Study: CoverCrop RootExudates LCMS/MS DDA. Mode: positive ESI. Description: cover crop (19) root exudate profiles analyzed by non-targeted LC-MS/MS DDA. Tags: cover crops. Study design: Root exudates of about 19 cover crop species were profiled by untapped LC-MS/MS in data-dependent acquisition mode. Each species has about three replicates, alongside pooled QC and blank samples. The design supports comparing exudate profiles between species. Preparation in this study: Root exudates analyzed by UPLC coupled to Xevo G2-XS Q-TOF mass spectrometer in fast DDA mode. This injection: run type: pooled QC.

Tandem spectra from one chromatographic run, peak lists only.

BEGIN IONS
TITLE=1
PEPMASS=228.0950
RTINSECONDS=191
72.045 7
82.029 30
84.045 5
100.040 28
110.025 4
128.035 100
130.054 4
183.093 15
212.109 12
213.116 26
END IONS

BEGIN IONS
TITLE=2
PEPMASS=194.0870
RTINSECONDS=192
91.056 17
95.060 12
95.068 18
103.058 11
106.067 59
107.047 8
107.055 4
107.068 6
107.074 6
109.100 4
112.037 80
112.043 100
113.043 7
113.070 6
117.032 7
120.084 6
122.075 5
122.099 7
128.054 7
134.089 6
134.096 7
135.044 16
154.063 7
166.069 7
167.063 5
167.072 9
168.075 7
177.148 8
187.011 4
192.074 5
END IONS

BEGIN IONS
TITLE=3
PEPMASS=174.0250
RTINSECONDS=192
77.036 6
77.040 10
91.054 21
91.061 14
92.048 6
101.041 10
104.047 17
117.055 16
118.068 37
119.069 5
128.051 56
130.070 10
132.045 22
146.061 100
147.060 6
158.098 5
END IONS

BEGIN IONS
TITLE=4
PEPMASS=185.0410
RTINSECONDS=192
140.050 59
157.080 4
167.061 100
168.065 13
END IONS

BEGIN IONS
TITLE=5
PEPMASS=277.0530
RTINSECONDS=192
107.076 11
120.082 5
128.050 9
129.080 5
131.060 6
134.097 5
141.078 4
146.064 100
147.068 9
148.106 4
150.092 29
152.107 5
157.040 7
158.098 8
159.086 5
160.078 7
165.028 6
174.052 22
175.095 7
176.063 4
178.086 19
180.074 4
185.075 7
190.099 6
195.121 4
196.098 21
196.105 25
199.055 6
201.052 5
213.067 5
215.076 4
231.086 10
233.063 5
242.119 5
248.087 5
260.179 9
END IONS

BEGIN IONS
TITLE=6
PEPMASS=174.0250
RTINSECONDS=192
77.037 7
91.055 40
91.062 7
92.057 4
101.039 10
104.051 19
104.056 4
116.052 4
117.058 26
117.067 7
118.067 21
128.048 35
128.056 31
129.051 5
129.061 9
130.065 6
132.044 8
146.059 100
146.070 18
147.064 6
172.037 7
END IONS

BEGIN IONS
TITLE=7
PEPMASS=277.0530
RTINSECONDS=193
83.053 5
107.078 12
108.046 5
118.064 8
119.084 7
124.077 6
128.050 7
132.080 5
134.101 5
143.079 6
146.062 100
148.044 7
150.053 6
150.085 7
150.093 22
151.061 5
167.071 5
172.118 7
174.069 8
177.103 5
178.092 29
185.078 9
187.051 11
194.081 13
194.090 6
195.087 6
196.083 7
196.100 56
201.049 15
217.135 7
217.144 6
218.158 8
234.142 6
259.145 15
260.164 7
263.107 6
END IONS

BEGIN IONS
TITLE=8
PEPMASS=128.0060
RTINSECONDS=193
72.045 14
74.016 31
77.040 15
78.048 66
78.921 17
82.031 70
82.035 41
87.010 14
101.041 46
102.041 26
102.049 100
103.052 14
103.065 30
125.035 25
126.053 26
END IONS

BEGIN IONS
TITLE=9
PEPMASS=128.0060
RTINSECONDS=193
55.014 8
78.045 27
78.054 18
81.033 9
82.030 50
83.035 9
100.037 8
101.037 14
102.045 100
102.056 21
110.021 10
125.043 10
126.045 9
128.006 8
END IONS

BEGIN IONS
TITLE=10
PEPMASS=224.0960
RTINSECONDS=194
77.040 6
79.055 6
82.067 5
95.059 11
95.066 4
96.046 10
97.031 7
97.975 6
122.101 6
123.058 5
124.041 100
134.050 6
135.037 5
161.119 4
165.135 7
179.062 4
206.107 4
206.120 14
207.121 5
207.149 14
207.161 10
END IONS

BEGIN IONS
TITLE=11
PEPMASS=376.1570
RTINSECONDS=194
83.092 5
87.040 8
87.047 24
88.039 5
104.108 44
113.024 100
114.027 5
131.032 5
152.086 5
154.085 5
159.095 10
167.054 5
167.065 7
168.001 6
172.079 9
185.074 14
190.110 29
191.113 5
214.089 4
228.037 7
231.078 26
232.082 7
239.095 4
266.179 4
275.099 6
317.116 15
318.154 4
319.144 23
333.112 6
END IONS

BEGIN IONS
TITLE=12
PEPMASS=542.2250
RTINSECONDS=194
110.074 22
156.080 100
157.075 5
255.147 13
260.114 27
260.129 7
288.107 19
366.153 4
368.228 7
END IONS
